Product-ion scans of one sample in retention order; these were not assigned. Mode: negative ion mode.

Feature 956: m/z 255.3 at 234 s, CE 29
Major (above 50% of base peak) | 237.0, 255.3
Moderate (15-50%) | 210.8, 211.9, 235.8
Minor (below 15%) | 195.0, 209.8, 224.0, 225.0, 226.0, 227.0, 229.1, 230.9, 234.2, 238.1, 240.9, 242.4, 244.8

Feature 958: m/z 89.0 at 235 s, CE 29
Major (above 50% of base peak) | 88.8
Moderate (15-50%) | 88.0

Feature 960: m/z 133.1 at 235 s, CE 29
Major (above 50% of base peak) | 133.0
Minor (below 15%) | 88.9, 114.8

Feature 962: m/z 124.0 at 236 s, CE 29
Major (above 50% of base peak) | 61.6, 79.6, 123.8
Minor (below 15%) | 59.7, 60.9, 80.9, 82.9, 90.8, 93.0, 94.9, 104.9

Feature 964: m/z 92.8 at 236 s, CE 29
Major (above 50% of base peak) | 92.8
Minor (below 15%) | 91.8

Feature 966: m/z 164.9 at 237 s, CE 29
Major (above 50% of base peak) | 146.9, 148.9
Moderate (15-50%) | 136.9, 165.0
Minor (below 15%) | 73.7, 74.8, 75.7, 86.9, 92.9, 101.1, 101.8, 117.8, 120.9, 132.0, 133.0, 134.9, 135.8, 149.9

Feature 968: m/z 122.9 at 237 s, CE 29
Major (above 50% of base peak) | 122.8
Minor (below 15%) | 58.7, 59.9, 77.7, 90.8, 93.8, 104.0

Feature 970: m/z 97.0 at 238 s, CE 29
Major (above 50% of base peak) | 96.7
Minor (below 15%) | 52.8

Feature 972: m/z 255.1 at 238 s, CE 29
Major (above 50% of base peak) | 235.9, 237.0, 255.1
Moderate (15-50%) | 211.0, 225.0, 229.0, 238.1, 240.9
Minor (below 15%) | 100.7, 118.8, 132.1, 150.1, 193.0, 212.3, 223.0, 227.3, 241.9, 243.0

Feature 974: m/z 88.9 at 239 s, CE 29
Major (above 50% of base peak) | 88.7
Minor (below 15%) | 58.9

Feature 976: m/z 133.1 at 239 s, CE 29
Major (above 50% of base peak) | 132.9
Minor (below 15%) | 115.0

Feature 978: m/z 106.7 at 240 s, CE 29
Major (above 50% of base peak) | 106.8
Minor (below 15%) | 76.9, 78.1, 85.6, 86.9

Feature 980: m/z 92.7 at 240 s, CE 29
Major (above 50% of base peak) | 92.8
Minor (below 15%) | 89.9

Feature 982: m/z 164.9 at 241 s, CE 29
Major (above 50% of base peak) | 136.7, 146.9
Moderate (15-50%) | 73.7, 74.7, 120.9, 132.9, 136.0, 149.0, 165.0
Minor (below 15%) | 59.8, 75.8, 92.7, 100.8, 102.0, 102.9, 135.0, 148.1, 150.0

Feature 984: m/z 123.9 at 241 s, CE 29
Major (above 50% of base peak) | 61.8, 79.6, 123.9
Minor (below 15%) | 59.7, 90.7, 104.9

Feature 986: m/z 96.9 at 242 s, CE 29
Major (above 50% of base peak) | 96.7
Minor (below 15%) | 52.7

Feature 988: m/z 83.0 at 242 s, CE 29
Major (above 50% of base peak) | 82.8
Minor (below 15%) | 81.7

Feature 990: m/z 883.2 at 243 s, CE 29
Major (above 50% of base peak) | 820.6, 850.9, 859.6, 861.6, 866.4
Moderate (15-50%) | 582.5, 704.4, 708.3, 719.5, 786.2, 801.0, 833.3, 847.9, 849.0, 852.6, 865.6, 867.5, 873.8

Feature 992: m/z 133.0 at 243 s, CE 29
Major (above 50% of base peak) | 132.9
Minor (below 15%) | 114.9

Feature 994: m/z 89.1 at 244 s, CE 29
Major (above 50% of base peak) | 88.7
Moderate (15-50%) | 87.7

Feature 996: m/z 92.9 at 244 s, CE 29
Major (above 50% of base peak) | 92.7
Minor (below 15%) | 71.9, 73.0

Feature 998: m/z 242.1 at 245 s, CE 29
Major (above 50% of base peak) | 181.1, 225.1
Moderate (15-50%) | 226.1
Minor (below 15%) | 182.1, 224.4

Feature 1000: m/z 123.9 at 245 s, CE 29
Major (above 50% of base peak) | 61.7, 79.5, 123.9
Minor (below 15%) | 59.7, 90.7, 92.9, 103.9, 104.8

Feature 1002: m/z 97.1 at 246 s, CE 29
Major (above 50% of base peak) | 96.7
Minor (below 15%) | 52.7

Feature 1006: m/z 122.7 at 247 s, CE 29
Major (above 50% of base peak) | 122.8
Minor (below 15%) | 58.8, 59.8, 77.8, 90.7, 103.9, 104.9

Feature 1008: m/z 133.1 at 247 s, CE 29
Major (above 50% of base peak) | 132.9
Minor (below 15%) | 114.9

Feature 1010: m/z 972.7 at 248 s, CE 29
Major (above 50% of base peak) | 678.3, 783.0, 929.1
Moderate (15-50%) | 883.6, 895.4, 937.5, 953.4, 958.4
Minor (below 15%) | 955.5

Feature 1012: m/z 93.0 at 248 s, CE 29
Major (above 50% of base peak) | 92.8
Minor (below 15%) | 60.9, 61.9, 74.0

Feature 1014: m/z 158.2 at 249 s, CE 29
Major (above 50% of base peak) | 158.2
Minor (below 15%) | 157.1

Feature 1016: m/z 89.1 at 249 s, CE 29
Major (above 50% of base peak) | 88.8
Moderate (15-50%) | 87.9

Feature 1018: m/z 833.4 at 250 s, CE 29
Major (above 50% of base peak) | 517.3, 758.5, 800.5, 801.5
Moderate (15-50%) | 315.2, 499.0, 518.3, 640.1, 679.6, 743.7, 745.4, 757.6, 771.0, 789.4, 793.6, 802.9, 815.2, 816.8

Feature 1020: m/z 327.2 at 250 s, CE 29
Major (above 50% of base peak) | 211.0, 229.0, 291.1
Moderate (15-50%) | 171.0, 209.1, 221.2, 239.1, 309.3
Minor (below 15%) | 155.0, 165.1, 184.9, 193.0, 212.2, 227.1, 230.0, 247.2, 273.1, 292.3

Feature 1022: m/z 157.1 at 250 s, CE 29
Major (above 50% of base peak) | 157.2
Minor (below 15%) | 113.0

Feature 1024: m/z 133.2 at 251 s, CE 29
Major (above 50% of base peak) | 132.9

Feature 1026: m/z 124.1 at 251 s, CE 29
Major (above 50% of base peak) | 61.8, 123.9
Moderate (15-50%) | 79.6
Minor (below 15%) | 59.8, 77.9, 82.9, 90.6, 91.8, 94.9, 96.8, 104.3, 104.9, 108.4

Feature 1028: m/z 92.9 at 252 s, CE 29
Major (above 50% of base peak) | 92.7
Minor (below 15%) | 60.9

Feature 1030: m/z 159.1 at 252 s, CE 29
Major (above 50% of base peak) | 158.1
Minor (below 15%) | 159.1

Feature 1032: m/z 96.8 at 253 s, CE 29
Major (above 50% of base peak) | 96.7
Minor (below 15%) | 52.7

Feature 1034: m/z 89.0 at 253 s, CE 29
Major (above 50% of base peak) | 88.8
Minor (below 15%) | 74.9

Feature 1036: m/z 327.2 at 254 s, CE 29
Major (above 50% of base peak) | 171.0
Moderate (15-50%) | 229.0, 291.2, 309.2
Minor (below 15%) | 172.0, 199.9, 201.1, 209.2, 211.1, 213.2, 221.2, 227.1, 230.1, 239.2, 247.2, 292.2, 307.2, 310.3

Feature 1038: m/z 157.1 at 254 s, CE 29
Major (above 50% of base peak) | 157.1
Minor (below 15%) | 112.9, 139.1

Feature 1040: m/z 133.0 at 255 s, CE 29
Major (above 50% of base peak) | 132.9
Minor (below 15%) | 114.9

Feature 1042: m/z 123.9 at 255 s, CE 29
Major (above 50% of base peak) | 61.7, 79.6, 123.8
Minor (below 15%) | 59.6, 78.9, 80.7, 90.7, 91.9, 103.9, 104.8, 105.7, 108.0

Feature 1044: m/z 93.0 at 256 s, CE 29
Major (above 50% of base peak) | 92.9
Minor (below 15%) | 91.7

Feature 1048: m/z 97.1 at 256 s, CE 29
Major (above 50% of base peak) | 52.7
Minor (below 15%) | 66.9

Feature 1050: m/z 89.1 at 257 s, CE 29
Major (above 50% of base peak) | 88.8
Minor (below 15%) | 74.9

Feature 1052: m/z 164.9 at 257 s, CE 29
Major (above 50% of base peak) | 146.8
Moderate (15-50%) | 136.8, 148.1, 148.9, 165.1
Minor (below 15%) | 73.7, 74.9, 75.8, 86.9, 92.7, 99.8, 100.9, 101.9, 103.0, 117.9, 120.9, 132.9, 135.9

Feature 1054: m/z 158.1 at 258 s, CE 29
Major (above 50% of base peak) | 158.0
Minor (below 15%) | 157.1

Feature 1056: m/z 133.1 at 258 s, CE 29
Major (above 50% of base peak) | 132.9
Minor (below 15%) | 114.9

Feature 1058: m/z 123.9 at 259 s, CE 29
Major (above 50% of base peak) | 61.8, 79.6, 123.8
Minor (below 15%) | 59.8, 90.8, 92.9, 103.8, 105.0, 108.9

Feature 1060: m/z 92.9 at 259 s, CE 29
Major (above 50% of base peak) | 92.8
Minor (below 15%) | 72.9, 73.9, 89.9

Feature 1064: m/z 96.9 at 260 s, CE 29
Major (above 50% of base peak) | 96.7
Minor (below 15%) | 52.6, 66.9

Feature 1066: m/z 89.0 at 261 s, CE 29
Major (above 50% of base peak) | 88.9
Moderate (15-50%) | 87.9

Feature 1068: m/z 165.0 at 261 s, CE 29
Major (above 50% of base peak) | 146.8
Moderate (15-50%) | 136.9, 148.9, 164.8
Minor (below 15%) | 73.9, 74.9, 86.8, 90.9, 92.9, 100.9, 101.8, 102.8, 119.3, 120.9, 132.9, 134.0, 135.9, 147.8

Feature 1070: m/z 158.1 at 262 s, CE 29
Major (above 50% of base peak) | 158.0
Moderate (15-50%) | 157.0

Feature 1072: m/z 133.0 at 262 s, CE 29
Major (above 50% of base peak) | 132.9
Minor (below 15%) | 88.9

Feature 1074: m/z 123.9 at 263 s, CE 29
Major (above 50% of base peak) | 61.7, 79.7, 123.8
Minor (below 15%) | 59.8, 90.6, 91.7, 103.8, 105.0, 105.9, 109.0

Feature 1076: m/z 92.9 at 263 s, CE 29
Major (above 50% of base peak) | 92.8
Minor (below 15%) | 91.7

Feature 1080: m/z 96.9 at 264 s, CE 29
Major (above 50% of base peak) | 96.7
Minor (below 15%) | 52.7

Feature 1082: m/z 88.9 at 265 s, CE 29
Major (above 50% of base peak) | 88.8
Minor (below 15%) | 75.0

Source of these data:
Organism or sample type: Nicotiana tabacum
Sample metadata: method: LC-MS negative ion mode, Thermo LTQ; strain: White Burley; material: leaf
Title: M-CMV infected Nicotiana tabacum
Accession: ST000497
